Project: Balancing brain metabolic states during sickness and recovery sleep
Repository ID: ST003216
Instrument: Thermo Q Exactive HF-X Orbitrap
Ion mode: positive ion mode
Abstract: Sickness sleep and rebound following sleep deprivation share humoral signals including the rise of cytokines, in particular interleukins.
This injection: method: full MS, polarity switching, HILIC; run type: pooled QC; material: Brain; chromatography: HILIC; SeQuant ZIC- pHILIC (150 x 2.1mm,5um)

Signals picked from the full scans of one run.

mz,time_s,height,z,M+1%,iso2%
113.071,171,3.3e6,-,-,-
136.087,171,3.3e6,-,-,-
163.098,171,3.0e6,1,8,-
138.102,171,2.9e6,-,-,-
125.082,171,2.8e6,-,-,-
149.082,171,2.7e6,-,-,-
84.056,171,2.6e6,-,-,-
81.045,171,2.5e6,-,-,-
178.109,171,2.4e6,-,-,-
176.093,171,2.2e6,-,-,-
115.086,171,1.9e6,-,-,-
76.039,171,1.8e6,-,-,-
139.098,171,1.8e6,-,-,-
190.109,171,1.7e6,-,-,-
99.092,171,1.7e6,-,-,-
95.060,171,1.7e6,-,-,-
128.118,171,1.6e6,-,-,-
109.076,171,1.6e6,-,-,-
192.124,171,1.5e6,-,-,-
114.102,171,1.4e6,-,-,-
115.050,171,1.4e6,-,-,-
177.113,171,1.3e6,-,-,-
142.097,171,1.3e6,-,-,-
87.055,171,1.2e6,-,-,-
167.093,171,1.2e6,-,-,-
164.093,171,1.2e6,-,-,-
180.124,171,1.2e6,-,-,-
126.066,171,1.2e6,-,-,-
100.063,171,1.2e6,-,-,-
181.108,171,1.1e6,-,-,-
128.082,171,1.1e6,-,-,-
161.082,171,1.1e6,-,-,-
154.097,171,1.1e6,-,-,-
140.118,171,1.1e6,-,-,-
167.129,171,1.1e6,-,-,-
127.086,171,1.0e6,-,-,-
85.040,171,1.0e6,-,-,-
138.066,171,9.3e5,-,-,-
179.093,171,9.3e5,-,-,-
89.071,171,9.2e5,-,-,-
188.093,171,9.1e5,-,-,-
84.064,171,8.2e5,-,-,-
70.065,171,8.0e5,-,-,-
119.081,171,7.8e5,-,-,-
134.071,171,7.8e5,-,-,-
117.066,171,7.8e5,-,-,-
100.087,171,7.8e5,-,-,-
108.055,171,7.6e5,-,-,-
229.119,171,7.5e5,-,-,-
113.107,171,7.5e5,-,-,-
155.129,171,7.4e5,-,-,-
152.082,171,7.3e5,-,-,-
194.140,171,7.3e5,-,-,-
165.077,171,7.2e5,-,-,-
86.079,171,7.1e5,-,-,-
135.066,171,7.1e5,-,-,-
179.129,171,7.1e5,-,-,-
111.055,171,7.0e5,-,-,-
152.118,171,7.0e5,-,-,-
169.108,171,6.9e5,-,-,-
208.119,171,6.3e5,-,-,-
206.103,171,6.3e5,-,-,-
231.135,171,6.3e5,-,-,-
130.097,171,6.0e5,-,-,-
206.140,171,6.0e5,-,-,-
155.093,171,5.8e5,-,-,-
86.084,171,5.4e5,-,-,-
169.145,171,5.4e5,-,-,-
129.102,171,5.4e5,-,-,-
203.104,171,5.3e5,-,-,-
96.056,171,5.3e5,-,-,-
205.119,171,5.3e5,-,-,-
189.113,171,5.1e5,-,-,-
82.065,171,4.9e5,-,-,-
166.109,171,4.5e5,-,-,-
181.145,171,4.5e5,-,-,-
216.124,171,4.5e5,-,-,-
144.077,171,4.2e5,-,-,-
141.077,171,4.1e5,-,-,-
158.092,171,4.0e5,-,-,-
194.103,171,3.9e5,-,-,-
243.135,171,3.8e5,-,-,-
142.061,171,3.7e5,-,-,-
131.081,171,3.7e5,-,-,-
174.077,171,3.6e5,-,-,-
191.093,171,3.6e5,-,-,-
72.044,171,3.6e5,-,-,-
227.104,171,3.6e5,-,-,-
139.087,171,3.5e5,-,-,-
168.113,171,3.4e5,-,-,-
218.140,171,3.3e5,-,-,-
116.082,171,3.2e5,-,-,-
256.130,171,3.2e5,-,-,-
192.088,171,3.1e5,-,-,-
130.061,171,3.0e5,-,-,-
214.108,171,3.0e5,-,-,-
191.129,171,2.8e5,-,-,-
258.146,171,2.7e5,-,-,-
244.131,171,2.7e5,-,-,-
193.145,171,2.7e5,-,-,-
121.063,171,2.6e5,-,-,-
166.097,172,3.3e6,1,9,-
103.086,172,1.3e6,-,-,-
150.102,172,1.1e6,-,-,-
204.124,172,9.6e5,-,-,-
175.098,172,9.4e5,-,-,-
217.119,172,8.6e5,-,-,-
148.087,172,8.3e5,-,-,-
124.089,172,5.7e5,-,-,-
123.091,172,5.6e5,-,-,-
215.104,172,5.0e5,-,-,-
100.050,172,4.8e5,-,-,-
153.077,172,4.6e5,-,-,-
233.150,172,3.9e5,-,-,-
120.055,172,3.7e5,-,-,-
108.081,172,3.7e5,-,-,-
230.247,172,3.6e5,-,-,-
172.071,172,3.4e5,-,-,-
200.093,172,3.2e5,-,-,-
160.087,172,3.0e5,-,-,-
332.185,172,2.7e5,-,-,-
177.077,172,2.6e5,-,-,-
130.086,173,2.4e6,-,-,-
207.124,173,1.6e6,-,-,-
121.076,173,6.5e5,-,-,-
124.084,173,5.4e5,-,-,-
94.065,173,5.3e5,-,-,-
107.060,173,5.2e5,-,-,-
213.113,173,3.8e5,-,-,-
162.102,173,3.1e5,-,-,-
162.077,173,2.6e5,-,-,-
132.102,174,4.1e6,1,6,-
225.134,174,5.0e5,-,-,-
190.097,174,4.8e5,-,-,-
464.313,174,3.9e5,-,-,-
272.185,174,3.8e5,-,-,-
191.085,174,3.7e5,-,-,-
102.055,174,3.3e5,-,-,-
226.216,174,3.0e5,-,-,-
210.079,175,3.8e6,-,-,-
106.086,175,1.9e6,-,-,-
526.292,175,1.3e6,1,38,-
480.307,175,1.2e6,-,-,-
230.140,175,9.6e5,-,-,-
502.292,175,9.1e5,-,-,-
193.133,175,7.8e5,-,-,-
313.175,175,7.1e5,-,-,-
122.096,175,5.3e5,-,-,-
438.297,175,5.0e5,-,-,-
306.181,175,4.5e5,-,-,-
228.232,175,4.2e5,-,-,-
572.487,175,3.7e5,-,-,-
313.119,175,2.6e5,-,-,-
664.456,175,2.6e5,-,-,-
544.338,176,1.3e6,-,-,-
125.084,176,6.9e5,-,-,-
545.460,176,6.0e5,-,-,-
647.458,176,5.0e5,-,-,-
85.064,176,3.2e5,-,-,-
130.086,177,5.1e6,-,-,-
310.177,177,5.0e6,-,-,-
372.310,177,4.2e6,-,-,-
203.159,177,3.6e6,-,-,-
196.064,177,3.0e6,-,-,-
344.259,177,2.9e6,-,-,-
146.117,177,2.8e6,-,-,-
176.037,177,2.7e6,-,-,-
203.018,177,2.6e6,-,-,-
400.341,177,2.3e6,-,-,-
454.292,177,2.0e6,-,-,-
219.134,177,1.8e6,-,-,-
361.044,177,1.7e6,-,-,-
229.154,177,1.6e6,-,-,-
378.070,177,1.5e6,-,-,-
205.187,177,1.4e6,-,-,-
343.295,177,1.3e6,-,-,-
201.345,177,1.2e6,-,-,-
208.107,177,1.1e6,-,-,-
231.123,177,1.0e6,-,-,-
110.060,177,1.0e6,-,-,-
215.139,177,9.6e5,-,-,-
147.076,177,9.1e5,-,-,-
97.039,177,8.5e5,-,-,-
107.070,177,8.3e5,-,-,-
520.339,177,7.9e5,-,-,-
228.123,177,7.9e5,-,-,-
142.122,177,7.5e5,-,-,-
116.107,177,5.3e5,-,-,-
209.102,178,5.6e6,-,-,-
323.169,178,3.6e6,-,-,-
127.050,178,3.5e6,-,-,-
80.049,178,3.4e6,-,-,-
85.065,178,2.8e6,-,-,-
296.098,178,2.5e6,-,-,-
159.076,178,2.2e6,-,-,-
187.096,178,1.5e6,-,-,-
188.128,178,1.4e6,-,-,-
184.169,178,1.2e6,-,-,-
154.069,178,1.1e6,-,-,-
147.065,178,1.1e6,-,-,-
